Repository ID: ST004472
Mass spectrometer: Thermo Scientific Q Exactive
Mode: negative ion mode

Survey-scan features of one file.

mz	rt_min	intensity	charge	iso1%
304.134	13.32	1.3e5	-	-
200.054	13.33	6.9e5	-	-
125.900	13.33	6.8e5	-	-
119.048	13.33	1.9e5	-	-
103.040	13.33	1.8e5	-	-
398.123	13.33	1.8e5	-	-
231.087	13.33	1.5e5	-	-
374.093	13.33	1.4e5	-	-
292.016	13.33	1.4e5	-	-
301.129	13.33	1.4e5	1	24
85.029	13.33	1.3e5	-	-
316.140	13.35	1.8e5	-	-
250.992	13.35	1.7e5	-	-
207.073	13.35	1.6e5	-	-
136.863	13.38	4.9e5	-	-
302.045	13.38	4.7e5	1	10
224.803	13.38	4.6e5	-	-
86.024	13.38	3.8e5	-	-
226.801	13.38	2.8e5	-	-
207.080	13.38	2.1e5	-	-
116.928	13.38	2.0e5	-	-
308.098	13.38	1.8e5	1	26
302.124	13.38	1.5e5	-	-
115.040	13.41	7.0e5	1	7
231.098	13.41	5.6e5	1	9
145.050	13.41	4.1e5	-	-
273.052	13.41	3.6e5	-	-
148.991	13.41	2.3e5	-	-
417.571	13.41	1.2e5	-	-
202.072	13.43	4.9e5	-	-
96.969	13.43	1.3e5	-	-
244.113	13.45	7.1e5	-	-
288.109	13.45	5.5e5	-	-
118.010	13.45	4.4e5	-	-
225.017	13.45	3.4e5	-	-
331.071	13.45	2.4e5	1	15
286.102	13.45	1.7e5	-	-
285.038	13.45	1.6e5	-	-
230.039	13.45	1.6e5	-	-
204.051	13.45	1.4e5	-	-
136.991	13.45	1.3e5	-	-
191.056	13.45	1.2e5	-	-
170.046	13.47	6.8e5	-	-
227.064	13.47	3.6e5	-	-
313.113	13.47	3.2e5	-	-
259.057	13.47	2.8e5	-	-
208.057	13.47	1.8e5	-	-
100.077	13.47	1.6e5	-	-
94.972	13.47	1.6e5	-	-
202.025	13.47	1.4e5	-	-
251.052	13.47	1.3e5	-	-
173.045	13.47	1.2e5	-	-
130.998	13.49	6.5e5	-	-
189.088	13.49	1.5e5	-	-
256.082	13.51	9.2e5	1	14
74.044	13.51	3.0e5	-	-
367.056	13.51	2.4e5	-	-
74.005	13.51	2.0e5	-	-
314.097	13.51	1.9e5	-	-
410.563	13.51	1.6e5	2	44
193.065	13.51	1.5e5	-	-
114.019	13.51	1.5e5	-	-
168.102	13.51	1.4e5	-	-
138.970	13.51	1.3e5	-	-
784.149	13.52	8.2e5	1	30
236.987	13.52	7.8e5	-	-
72.993	13.52	4.8e5	-	-
92.975	13.52	4.3e5	-	-
260.058	13.52	3.1e5	-	-
336.050	13.52	2.9e5	-	-
235.991	13.52	2.3e5	-	-
555.977	13.55	8.8e5	1	28
129.019	13.55	7.7e5	1	7
145.116	13.55	6.4e5	-	-
115.041	13.55	4.2e5	-	-
438.082	13.55	3.3e5	-	-
337.058	13.55	3.1e5	-	-
279.034	13.55	3.1e5	-	-
166.082	13.55	3.0e5	-	-
635.142	13.55	2.5e5	-	-
231.062	13.55	2.4e5	-	-
174.040	13.55	2.1e5	-	-
228.049	13.55	1.6e5	-	-
107.025	13.55	1.4e5	-	-
471.082	13.55	1.3e5	-	-
459.086	13.55	1.3e5	-	-
324.050	13.55	1.3e5	-	-
664.116	13.57	7.1e5	1	30
246.042	13.57	5.4e5	-	-
146.058	13.57	5.0e5	-	-
101.072	13.57	3.7e5	-	-
125.035	13.57	2.8e5	-	-
177.040	13.57	2.7e5	-	-
347.102	13.57	2.5e5	-	-
291.130	13.57	2.2e5	-	-
394.135	13.57	2.1e5	-	-
131.046	13.57	2.0e5	-	-
258.072	13.57	2.0e5	-	-
245.046	13.57	1.8e5	-	-
611.144	13.57	1.6e5	-	-
109.040	13.57	1.3e5	-	-
328.058	13.60	6.8e5	-	-
808.117	13.60	4.8e5	1	30
249.054	13.60	3.5e5	-	-
74.045	13.60	2.1e5	-	-
275.021	13.63	8.1e5	-	-
308.992	13.63	8.1e5	-	-
145.118	13.63	6.6e5	-	-
145.007	13.63	3.3e5	-	-
383.114	13.63	3.3e5	-	-
402.164	13.63	2.5e5	-	-
274.025	13.63	2.2e5	-	-
228.099	13.63	1.6e5	-	-
165.948	13.63	1.3e5	-	-
131.035	13.65	7.5e5	-	-
521.131	13.65	5.8e5	-	-
164.071	13.65	4.6e5	-	-
262.093	13.65	3.5e5	-	-
455.097	13.65	2.8e5	-	-
766.107	13.65	2.0e5	-	-
382.100	13.65	1.9e5	-	-
289.177	13.65	1.7e5	-	-
293.099	13.65	1.3e5	-	-
286.050	13.65	1.3e5	-	-
490.101	13.65	1.2e5	-	-
330.070	13.67	6.5e5	-	-
563.178	13.67	4.9e5	1	30
386.033	13.67	4.3e5	-	-
267.072	13.67	3.0e5	-	-
254.078	13.67	2.4e5	-	-
326.075	13.67	2.3e5	-	-
478.053	13.67	2.0e5	-	-
368.026	13.67	1.7e5	-	-
346.055	13.67	1.5e5	-	-
160.007	13.67	1.3e5	-	-
210.088	13.67	1.3e5	-	-
529.040	13.70	9.2e5	-	-
403.148	13.70	9.1e5	-	-
147.043	13.70	7.4e5	1	17
689.071	13.70	3.9e5	-	-
318.022	13.70	3.0e5	-	-
168.027	13.70	2.8e5	-	-
130.051	13.70	2.7e5	-	-
399.057	13.70	2.7e5	-	-
276.108	13.70	2.5e5	-	-
559.088	13.70	1.8e5	-	-
528.056	13.70	1.6e5	-	-
129.067	13.70	1.3e5	-	-
422.533	13.70	1.3e5	-	-
369.010	13.72	9.7e5	-	-
326.999	13.72	5.0e5	-	-
406.966	13.72	4.4e5	-	-
566.996	13.72	3.7e5	-	-
440.132	13.72	2.9e5	-	-
100.040	13.72	2.8e5	-	-
142.051	13.72	2.3e5	-	-
257.934	13.72	2.1e5	-	-
601.134	13.72	1.9e5	-	-
531.039	13.72	1.7e5	-	-
424.977	13.72	1.6e5	-	-
203.067	13.72	1.5e5	-	-
116.035	13.72	1.5e5	-	-
380.009	13.72	1.4e5	-	-
371.009	13.72	1.2e5	-	-
120.012	13.74	7.5e5	-	-
126.905	13.74	6.8e5	-	-
187.108	13.74	5.8e5	-	-
401.528	13.74	3.7e5	2	31
361.138	13.74	3.4e5	-	-
292.072	13.74	2.8e5	-	-
441.104	13.74	2.6e5	-	-
487.030	13.74	2.2e5	-	-
317.039	13.74	2.2e5	-	-
219.978	13.74	2.1e5	-	-
106.039	13.74	2.0e5	-	-
266.005	13.74	1.5e5	-	-
105.032	13.74	1.4e5	-	-
318.096	13.74	1.2e5	-	-
471.150	13.74	1.2e5	-	-
479.964	13.76	7.2e5	-	-
268.947	13.76	6.3e5	1	10
261.049	13.76	6.3e5	-	-
281.107	13.76	5.3e5	1	12
93.046	13.76	5.0e5	-	-
288.060	13.76	4.4e5	-	-
477.932	13.76	3.7e5	-	-
337.945	13.76	3.7e5	-	-
341.015	13.76	2.6e5	1	34
204.986	13.76	2.6e5	-	-
78.959	13.76	2.4e5	-	-
110.072	13.76	2.1e5	-	-
366.924	13.76	2.0e5	-	-
357.047	13.76	1.8e5	-	-
435.922	13.76	1.7e5	-	-
137.035	13.76	1.6e5	-	-
575.908	13.76	1.4e5	-	-
114.019	13.76	1.3e5	-	-
155.059	13.76	1.2e5	-	-
172.001	13.78	6.4e5	1	12
512.070	13.78	5.3e5	1	21
